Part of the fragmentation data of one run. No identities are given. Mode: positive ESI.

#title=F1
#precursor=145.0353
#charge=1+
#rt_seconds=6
m/z	height
56.9653	4
69.0339	2
71.0495	3
72.0811	1
81.0337	2
84.9599	100
85.0285	3
85.0398	1
85.9631	2
97.0077	4
97.0286	2
99.0441	9
100.1122	10
102.9703	24
104.0086	1
120.9809	11
121.9663	3
122.0193	59
127.0391	3
138.9913	1

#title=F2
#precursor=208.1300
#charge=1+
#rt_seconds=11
m/z	height
57.0448	3
58.0656	3
70.1029	3
80.9479	6
84.9598	100
96.9525	3
102.9704	19
119.8547	3
120.9808	7
125.9863	17
143.9972	37
149.0598	35
150.0660	5
184.9098	6
184.9690	21
203.9388	19
208.1328	23

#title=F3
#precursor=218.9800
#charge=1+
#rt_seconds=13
m/z	height
56.9652	1
84.9598	4
102.9703	1
128.0193	1
134.9989	3
153.0095	1
154.9325	1
162.9938	3
172.9428	4
172.9777	2
182.9615	1
190.9534	4
190.9888	18
191.9896	2
195.9585	1
196.9927	1
200.9729	15
201.9739	2
218.9838	100

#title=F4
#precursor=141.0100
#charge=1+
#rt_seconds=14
m/z	height
58.9538	35
59.9546	3
74.0967	1
76.9639	2
80.9480	14
82.0139	1
82.9450	15
94.9741	1
99.9799	14
100.0243	7
100.9805	1
117.9905	100
118.0347	2
118.9913	9
136.0011	72
137.0020	7

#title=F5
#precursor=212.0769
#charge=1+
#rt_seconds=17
m/z	height
58.0656	1
59.0735	1
67.0158	4
80.9480	1
82.9450	2
94.0651	2
95.0104	1
96.9218	13
152.0921	4
154.0840	100
155.0685	3
155.0873	4
184.0819	12
185.0838	1
198.9260	1
202.0925	47
203.0941	5
212.0770	34

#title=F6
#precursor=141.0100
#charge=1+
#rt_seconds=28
m/z	height
56.9428	4
56.9653	2
58.9538	35
59.9546	2
70.0654	2
72.9374	6
74.0966	2
76.9641	2
80.9482	3
81.0336	5
81.0450	2
82.0139	7
82.9451	3
90.9478	5
94.9746	2
95.0491	2
98.0599	2
99.9799	8
100.0244	57
101.0173	4
101.0246	4
109.0283	2
109.0635	3
110.0711	2
113.9637	19
115.0326	5
117.9905	100
118.0350	20
118.9914	8
119.0190	2
124.0758	1
125.0169	6
127.0395	3
131.9743	8
136.0012	83
137.0022	7

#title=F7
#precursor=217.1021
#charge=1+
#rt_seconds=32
m/z	height
60.0812	3
72.0810	2
76.0760	2
85.0286	23
110.0838	3
111.0917	3
116.0706	2
116.1070	3
117.0742	2
121.0647	1
123.0917	2
142.0559	3
142.1227	1
156.0725	1
159.0654	4
185.0745	100
186.0777	5
217.1029	95

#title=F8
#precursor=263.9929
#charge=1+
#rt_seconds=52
m/z	height
59.0610	3
72.0810	3
84.9600	13
85.0284	4
86.0970	4
98.0057	5
115.0326	4
123.0797	4
127.0326	100
128.0405	53
132.1020	11
137.0835	6
139.0327	3
154.0430	26
155.0513	49
156.0592	70
199.0410	6
200.0488	6
203.1895	4
212.9149	4
222.8999	16
240.9103	36
240.9327	5
263.9930	86

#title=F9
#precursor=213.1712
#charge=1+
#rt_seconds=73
m/z	height
52.9105	4
69.9505	4
70.0655	21
72.0810	8
76.0760	5
82.9450	7
83.0494	48
84.0812	7
84.9598	10
85.0284	5
86.0966	6
88.0756	28
90.9029	5
105.0039	5
114.1029	53
115.0865	26
127.0327	18
131.9301	9
144.0663	5
149.9402	31
153.1387	30
154.1231	44
168.0676	9
168.1385	6
169.0429	8
172.9426	10
182.0385	19
190.9537	7
196.1445	48
213.1728	100

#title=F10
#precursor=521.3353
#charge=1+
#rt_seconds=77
m/z	height
70.0654	5
84.0812	4
86.0964	4
91.0168	3
102.0914	76
169.0398	4
184.1684	6
302.1956	7
321.0779	5
330.7531	4
355.7406	4
485.3584	100
486.3638	18

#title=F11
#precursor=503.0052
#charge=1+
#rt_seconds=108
m/z	height
58.0656	35
86.0966	100
87.0998	3
503.0056	12

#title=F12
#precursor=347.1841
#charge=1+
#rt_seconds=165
m/z	height
52.9376	2
55.0547	2
67.0546	2
69.0701	3
70.0656	2
79.0545	2
81.0701	3
83.0494	3
84.0809	2
86.0966	3
95.0856	2
105.0701	3
111.0444	2
111.8967	2
119.0858	2
123.1171	4
129.0547	2
129.1014	3
152.0567	4
171.1172	3
202.1076	2
211.1464	2
213.1610	2
273.2716	2
329.1734	4
347.1835	100

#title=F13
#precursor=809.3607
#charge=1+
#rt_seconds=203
m/z	height
67.0546	1
70.0656	1
80.0498	2
81.0701	2
82.0653	1
91.0543	3
93.0700	2
94.0653	12
95.0856	1
96.0808	1
105.0700	3
108.0209	6
109.0049	2
119.0857	4
126.0316	23
133.1015	2
234.0531	2
245.2271	2
252.0635	6
262.2530	33
263.2568	3
270.0735	5
280.2635	4
288.0843	1
303.0020	4
332.0297	36
333.0372	2
350.0407	100
351.0438	4
368.0513	30
369.0536	1
392.0513	1
512.0938	10
530.1037	6
629.2929	2
647.3081	2

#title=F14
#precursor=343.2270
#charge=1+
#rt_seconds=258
m/z	height
67.0546	58
71.0495	85
79.0545	58
81.0701	71
91.0543	89
93.0700	73
95.0856	62
99.0442	40
105.0700	79
107.0857	44
109.1014	48
113.0599	69
117.0699	81
119.0856	76
121.1012	44
129.0702	43
131.0857	86
133.1013	51
135.0806	29
141.0701	27
143.0857	42
145.1015	58
147.1171	36
157.1015	36
159.1170	53
161.1327	37
169.1011	43
171.1167	33
173.1327	34
181.1015	30
183.1167	29
187.1482	33
201.1639	84
307.2048	29
325.2164	100
343.2301	78

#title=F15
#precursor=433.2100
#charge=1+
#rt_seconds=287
m/z	height
119.0855	1
150.0652	1
203.1042	2
219.0995	15
231.0993	1
233.1150	27
234.1186	1
379.2249	6
385.2351	2
386.2375	1
397.2352	100
398.2388	12
415.2823	10
433.2114	34

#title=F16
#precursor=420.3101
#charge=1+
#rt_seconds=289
m/z	height
55.0547	47
57.0704	56
67.0545	29
69.0702	100
71.0862	21
79.0545	31
81.0700	44
83.0856	62
91.0544	10
93.0704	22
94.0657	17
95.0856	52
97.1013	54
105.0700	27
107.0856	29
109.1012	29
111.1170	33
121.1014	37
133.1015	19
135.1176	23
144.0663	27
147.1176	18
156.0656	32
182.0812	87
196.0975	24
208.0982	22
222.1129	60
276.2691	19
335.1853	19
369.2403	39
370.2463	29
390.3004	76
401.2679	31
402.3027	98
403.3056	19
420.3144	86

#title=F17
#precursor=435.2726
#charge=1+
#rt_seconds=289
m/z	height
59.0608	1
67.0547	1
81.0701	1
91.0547	1
105.0702	1
147.0420	2
178.0865	2
187.1502	1
219.0998	4
221.1156	6
223.1304	2
289.1780	1
317.1721	10
318.1787	5
335.1830	46
336.1863	2
347.1862	1
349.1989	100
350.2021	8
355.2834	6
403.2459	22
416.2856	1
417.2985	24
435.2722	19

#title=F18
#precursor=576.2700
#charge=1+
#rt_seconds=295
m/z	height
62.0605	6
67.0546	2
69.0702	2
81.0701	3
82.0654	3
83.0856	2
95.0856	3
97.1011	2
98.9842	2
100.0758	1
109.1013	2
110.0966	1
135.9757	1
155.0106	4
161.9914	11
198.0524	4
216.0633	6
280.2992	1
292.2994	6
310.3095	2
372.2264	100
373.2298	12
390.2369	20
391.2403	3
470.2025	1
490.3881	1
526.2294	8
527.2327	1
544.2400	6

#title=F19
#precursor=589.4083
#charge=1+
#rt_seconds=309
m/z	height
57.0703	2
85.0647	1
87.0440	2
104.1072	1
107.0856	1
135.0803	4
135.1167	2
153.1272	1
177.1275	5
191.1430	2
207.1390	1
225.1463	13
263.1999	3
291.1933	1
341.2444	4
347.2584	60
348.2621	6
359.2555	4
369.2405	100
370.2440	11
386.2413	2
387.2510	95
388.2538	12
571.3978	6
572.3956	1
589.4092	15

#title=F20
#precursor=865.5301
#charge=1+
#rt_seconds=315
m/z	height
62.9822	16
113.0000	1
124.9378	2
156.9643	9
423.2249	45
424.2285	4
455.2512	100
456.2543	10

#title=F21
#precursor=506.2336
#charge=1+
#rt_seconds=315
m/z	height
57.0704	2
69.0704	1
71.0859	2
73.0288	6
83.9749	1
86.0968	1
89.0599	2
104.1071	3
119.8986	1
120.8323	1
184.9301	21
188.9248	5
202.9404	45
228.9572	3
240.9560	100
241.9583	2
258.9665	32
281.9821	2
446.2738	3
462.5229	2
465.2068	36
466.2100	5
483.2213	5

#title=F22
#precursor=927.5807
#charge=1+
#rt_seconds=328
m/z	height
220.2312	1
371.2202	6
399.2138	2
431.2473	13
431.3044	12
432.3148	2
459.2375	7
459.3086	28
460.3136	3
489.3259	2
519.2579	9
519.3288	100
520.3347	8
599.8027	2
681.0095	2
927.5687	3

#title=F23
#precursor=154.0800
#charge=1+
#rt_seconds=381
m/z	height
58.0656	4
67.0158	19
70.0655	2
72.0810	1
79.9969	5
80.9957	2
83.0483	1
89.0021	100
90.0007	27
91.0008	5
92.0053	2
95.0102	1
98.0073	53
99.0062	17
100.0143	1
101.0114	45
102.0112	8
105.0574	1
107.0124	5
108.0110	2
109.0761	1
110.0170	10
110.0605	1
111.0918	1
112.0180	15
112.0505	2
113.0168	5
117.9595	18
118.9676	3
119.9568	6
126.0663	70
135.9701	12
137.9675	5
140.9753	11
142.9733	2
154.0839	76

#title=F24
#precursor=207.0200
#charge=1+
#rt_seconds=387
m/z	height
73.0652	4
83.0605	10
84.0446	2
115.9642	100
116.9716	3
124.0871	10
133.9748	35
148.0871	11
149.0711	2
156.9908	7
165.1137	51
165.9916	9
166.0842	4
166.0977	11
184.0016	14

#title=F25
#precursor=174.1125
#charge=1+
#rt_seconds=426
m/z	height
57.9353	1
59.0540	1
85.0280	1
87.0444	1
92.9037	9
93.0451	1
110.9143	1
114.0914	1
115.0507	1
116.9721	5
128.1069	1
133.9303	19
151.9409	46
153.8752	1
169.9512	7
174.1128	100

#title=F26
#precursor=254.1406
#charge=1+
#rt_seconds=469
m/z	height
62.9578	3
71.0083	3
80.9480	17
87.0444	12
240.0040	4
254.1406	100

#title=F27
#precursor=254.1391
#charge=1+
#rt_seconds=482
m/z	height
64.9779	5
80.9481	8
82.0651	5
87.0441	13
172.0865	7
245.2384	5
254.1409	100

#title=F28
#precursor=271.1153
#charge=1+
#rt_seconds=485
m/z	height
64.9780	3
90.9771	3
121.0912	3
148.0878	3
162.9986	5
167.9008	3
168.1622	3
225.1102	5
230.1408	12
271.1149	100

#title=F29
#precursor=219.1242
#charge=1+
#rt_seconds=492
m/z	height
59.0608	2
80.9481	3
82.9451	100
90.9767	29
96.0808	1
109.0760	2
120.0810	1
124.0871	2
135.0919	2
136.0871	3
137.1076	1
140.9911	2
159.0922	1
160.0870	2
160.0983	1
160.1123	2
161.1073	3
162.1030	1
176.1186	2
177.1136	5
177.1374	2
178.1343	3
179.0066	4
179.0228	1
191.1295	6
202.0972	1
219.1249	11

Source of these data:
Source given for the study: environmental samples
Acquired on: Q Exactive
Preparation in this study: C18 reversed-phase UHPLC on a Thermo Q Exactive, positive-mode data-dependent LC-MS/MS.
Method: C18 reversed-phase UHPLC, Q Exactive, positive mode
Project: EMP 500 Metabolomics
